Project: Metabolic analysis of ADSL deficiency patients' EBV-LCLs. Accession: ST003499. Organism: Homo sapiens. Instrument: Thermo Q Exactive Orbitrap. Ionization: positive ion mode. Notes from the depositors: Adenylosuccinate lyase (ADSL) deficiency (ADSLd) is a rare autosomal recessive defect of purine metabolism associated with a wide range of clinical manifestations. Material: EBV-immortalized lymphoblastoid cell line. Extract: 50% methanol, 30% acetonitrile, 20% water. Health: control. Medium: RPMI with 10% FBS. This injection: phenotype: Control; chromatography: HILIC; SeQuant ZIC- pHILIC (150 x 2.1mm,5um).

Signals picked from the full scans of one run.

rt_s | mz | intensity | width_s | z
354 | 171.120 | 8.7e4 | 26 | -
354 | 188.054 | 8.6e4 | 14 | -
354 | 168.102 | 8.4e4 | 63 | -
354 | 412.351 | 8.4e4 | 21 | -
355 | 126.131 | 3.8e5 | 19 | -
355 | 244.079 | 2.4e5 | 69 | -
355 | 134.081 | 2.0e5 | 20 | -
355 | 212.065 | 1.4e5 | 9 | -
355 | 444.087 | 8.4e4 | 10 | -
356 | 203.139 | 4.5e5 | 29 | -
356 | 215.100 | 2.6e5 | 16 | -
356 | 126.149 | 1.6e5 | 9 | -
356 | 257.074 | 1.6e5 | 14 | -
356 | 101.107 | 1.4e5 | 81 | -
356 | 190.013 | 1.1e5 | 14 | -
356 | 153.091 | 8.2e4 | 26 | -
359 | 72.081 | 9.8e5 | 18 | -
359 | 367.143 | 1.8e5 | 23 | -
359 | 212.128 | 1.3e5 | 19 | -
359 | 118.082 | 1.3e5 | 19 | -
359 | 166.107 | 1.2e5 | 19 | -
359 | 126.146 | 1.2e5 | 10 | -
359 | 162.050 | 1.2e5 | 8 | -
360 | 193.095 | 3.0e5 | 43 | -
360 | 212.106 | 2.4e5 | 97 | -
360 | 95.024 | 1.3e5 | 106 | -
360 | 394.189 | 1.0e5 | 6 | -
360 | 166.157 | 9.3e4 | 14 | -
360 | 318.155 | 8.1e4 | 15 | -
361 | 198.124 | 1.0e6 | 23 | -
361 | 130.086 | 5.9e5 | 35 | -
361 | 210.093 | 4.7e5 | 21 | -
361 | 159.113 | 3.3e5 | 21 | -
361 | 356.218 | 3.0e5 | 16 | -
361 | 317.212 | 1.9e5 | 14 | -
361 | 312.180 | 1.4e5 | 10 | -
361 | 118.091 | 1.3e5 | 19 | -
361 | 96.081 | 9.5e4 | 6 | -
363 | 126.140 | 8.1e5 | 19 | -
363 | 170.100 | 4.3e5 | 21 | -
363 | 126.097 | 2.6e5 | 13 | -
363 | 212.103 | 2.5e5 | 30 | -
363 | 276.065 | 1.6e5 | 18 | -
363 | 126.119 | 1.4e5 | 10 | -
363 | 140.068 | 1.3e5 | 14 | -
363 | 438.305 | 1.2e5 | 10 | -
363 | 401.248 | 1.2e5 | 11 | -
363 | 253.139 | 9.9e4 | 13 | -
363 | 268.154 | 8.6e4 | 23 | -
363 | 130.123 | 8.4e4 | 6 | -
363 | 84.057 | 8.2e4 | 48 | -
364 | 191.111 | 2.4e5 | 43 | -
364 | 760.584 | 2.0e5 | 15 | 1
364 | 337.224 | 1.9e5 | 21 | -
364 | 304.300 | 1.8e5 | 11 | -
364 | 306.181 | 1.5e5 | 28 | -
364 | 203.103 | 1.5e5 | 24 | -
364 | 357.203 | 1.2e5 | 9 | -
364 | 247.129 | 1.1e5 | 21 | -
364 | 220.182 | 1.0e5 | 15 | -
364 | 423.175 | 1.0e5 | 6 | -
364 | 786.599 | 9.1e4 | 19 | -
364 | 422.184 | 8.6e4 | 8 | -
365 | 454.134 | 3.0e5 | 24 | -
365 | 220.106 | 1.3e5 | 19 | -
365 | 483.408 | 1.3e5 | 57 | -
365 | 199.127 | 1.2e5 | 8 | -
366 | 103.125 | 4.8e5 | 18 | -
366 | 452.137 | 3.0e5 | 24 | -
366 | 79.125 | 2.8e5 | 20 | -
366 | 456.131 | 1.3e5 | 21 | -
366 | 401.194 | 9.2e4 | 15 | -
366 | 171.105 | 8.1e4 | 11 | -
368 | 126.123 | 4.8e5 | 6 | -
368 | 127.134 | 4.2e5 | 20 | -
368 | 508.347 | 3.6e5 | 16 | -
368 | 126.129 | 2.0e5 | 18 | -
368 | 244.129 | 1.4e5 | 24 | -
368 | 288.253 | 1.3e5 | 21 | -
368 | 154.134 | 1.1e5 | 15 | -
368 | 200.128 | 1.1e5 | 13 | -
368 | 212.064 | 1.1e5 | 11 | -
368 | 381.188 | 9.9e4 | 18 | -
368 | 520.332 | 9.2e4 | 10 | -
369 | 126.152 | 3.6e5 | 9 | -
369 | 126.175 | 2.7e5 | 16 | -
369 | 168.166 | 2.6e5 | 18 | -
369 | 212.128 | 1.5e5 | 6 | -
369 | 128.107 | 1.1e5 | 6 | -
369 | 210.113 | 9.4e4 | 73 | -
369 | 151.087 | 8.6e4 | 14 | -
369 | 119.083 | 8.3e4 | 23 | -
370 | 212.086 | 2.3e5 | 39 | -
370 | 224.128 | 1.9e5 | 24 | -
370 | 170.129 | 1.1e5 | 11 | -
370 | 102.055 | 1.0e5 | 18 | -
370 | 97.991 | 9.9e4 | 14 | -
370 | 439.382 | 9.6e4 | 9 | -
370 | 146.165 | 9.5e4 | 10 | -
371 | 194.118 | 4.0e5 | 227 | -
371 | 208.128 | 1.6e5 | 19 | -
371 | 120.102 | 1.6e5 | 13 | -
371 | 228.059 | 1.2e5 | 6 | -
371 | 140.071 | 9.1e4 | 19 | -
373 | 118.075 | 3.5e5 | 5 | -
373 | 273.167 | 2.8e5 | 11 | -
373 | 229.141 | 1.5e5 | 10 | -
373 | 295.166 | 1.4e5 | 10 | -
373 | 179.128 | 1.0e5 | 8 | -
373 | 219.019 | 8.1e4 | 8 | -
374 | 406.203 | 1.3e5 | 9 | -
374 | 143.118 | 1.0e5 | 10 | -
374 | 102.068 | 9.0e4 | 10 | -
374 | 200.201 | 8.2e4 | 20 | -
375 | 116.066 | 8.6e5 | 6 | -
375 | 138.055 | 1.1e5 | 18 | -
376 | 86.096 | 4.9e5 | 11 | -
376 | 215.125 | 2.0e5 | 16 | -
376 | 168.066 | 1.4e5 | 21 | -
376 | 570.456 | 8.9e4 | 14 | -
376 | 275.258 | 8.5e4 | 11 | -
378 | 139.018 | 3.1e5 | 21 | -
378 | 185.165 | 1.5e5 | 15 | -
378 | 215.094 | 1.3e5 | 36 | -
379 | 116.056 | 9.8e5 | 5 | -
379 | 114.092 | 9.2e5 | 58 | -
379 | 116.104 | 7.6e5 | 6 | -
379 | 195.106 | 1.1e5 | 13 | -
380 | 349.994 | 1.4e5 | 9 | -
380 | 109.076 | 1.1e5 | 10 | -
381 | 147.077 | 3.9e5 | 13 | -
383 | 88.076 | 1.1e6 | 70 | -
384 | 80.948 | 3.6e5 | 11 | -
384 | 255.967 | 8.3e4 | 10 | -
385 | 82.053 | 6.1e5 | 136 | -
385 | 275.104 | 1.7e5 | 14 | -
386 | 442.072 | 5.8e5 | 29 | -
386 | 445.165 | 2.3e5 | 15 | -
388 | 116.103 | 8.5e5 | 9 | -
388 | 192.074 | 3.2e5 | 14 | -
388 | 98.060 | 2.2e5 | 15 | -
388 | 446.065 | 1.3e5 | 29 | -
389 | 71.069 | 4.5e5 | 21 | -
389 | 82.945 | 1.2e5 | 11 | -
390 | 116.038 | 9.9e5 | 18 | 3
390 | 444.068 | 5.9e5 | 24 | -
390 | 498.280 | 4.1e5 | 14 | -
390 | 171.109 | 1.1e5 | 19 | -
390 | 91.980 | 9.9e4 | 28 | -
390 | 297.080 | 8.3e4 | 13 | -
391 | 253.116 | 6.6e5 | 19 | -
391 | 476.306 | 1.9e5 | 13 | -
394 | 309.148 | 9.1e5 | 18 | 1
394 | 156.102 | 3.5e5 | 19 | -
395 | 116.106 | 9.3e5 | 9 | -
395 | 333.056 | 2.6e5 | 23 | -
395 | 368.166 | 1.2e5 | 14 | -
395 | 89.079 | 8.5e4 | 15 | -
396 | 117.077 | 7.1e5 | 16 | -
396 | 116.051 | 4.0e5 | 13 | -
396 | 116.173 | 3.4e5 | 24 | -
396 | 116.090 | 3.4e5 | 16 | -
396 | 98.984 | 1.2e5 | 9 | -
396 | 329.163 | 8.8e4 | 13 | -
398 | 116.063 | 8.0e5 | 23 | -
398 | 115.768 | 2.0e5 | 16 | -
398 | 201.061 | 9.8e4 | 13 | -
399 | 354.202 | 9.1e5 | 31 | -
399 | 196.080 | 3.0e5 | 9 | -
399 | 253.970 | 2.4e5 | 8 | -
399 | 198.089 | 2.4e5 | 8 | -
400 | 194.048 | 1.1e6 | 20 | -
400 | 158.100 | 5.3e5 | 28 | -
400 | 275.097 | 1.7e5 | 16 | -
400 | 156.984 | 1.1e5 | 21 | -
401 | 116.080 | 6.8e5 | 16 | -
401 | 116.088 | 4.2e5 | 29 | -
401 | 214.099 | 4.1e5 | 26 | -
401 | 212.105 | 2.9e5 | 14 | -
401 | 273.167 | 2.7e5 | 5 | -
401 | 213.094 | 2.4e5 | 38 | -
401 | 212.063 | 2.0e5 | 15 | -
401 | 311.074 | 1.9e5 | 19 | -
403 | 217.993 | 1.6e5 | 35 | -
403 | 297.080 | 1.5e5 | 6 | -
403 | 120.102 | 1.4e5 | 9 | -
403 | 118.071 | 1.2e5 | 13 | -
404 | 370.164 | 3.3e5 | 14 | -
404 | 212.085 | 2.3e5 | 11 | -
404 | 236.073 | 1.4e5 | 6 | -
405 | 82.945 | 1.7e5 | 10 | -
405 | 364.342 | 1.6e5 | 5 | -
405 | 277.949 | 1.5e5 | 6 | -
405 | 215.077 | 1.1e5 | 5 | -
407 | 497.060 | 3.1e5 | 16 | -
407 | 448.051 | 2.6e5 | 13 | -
407 | 98.984 | 2.4e5 | 6 | -
407 | 275.952 | 1.6e5 | 11 | -
407 | 306.181 | 1.5e5 | 6 | -
407 | 495.063 | 1.2e5 | 8 | -
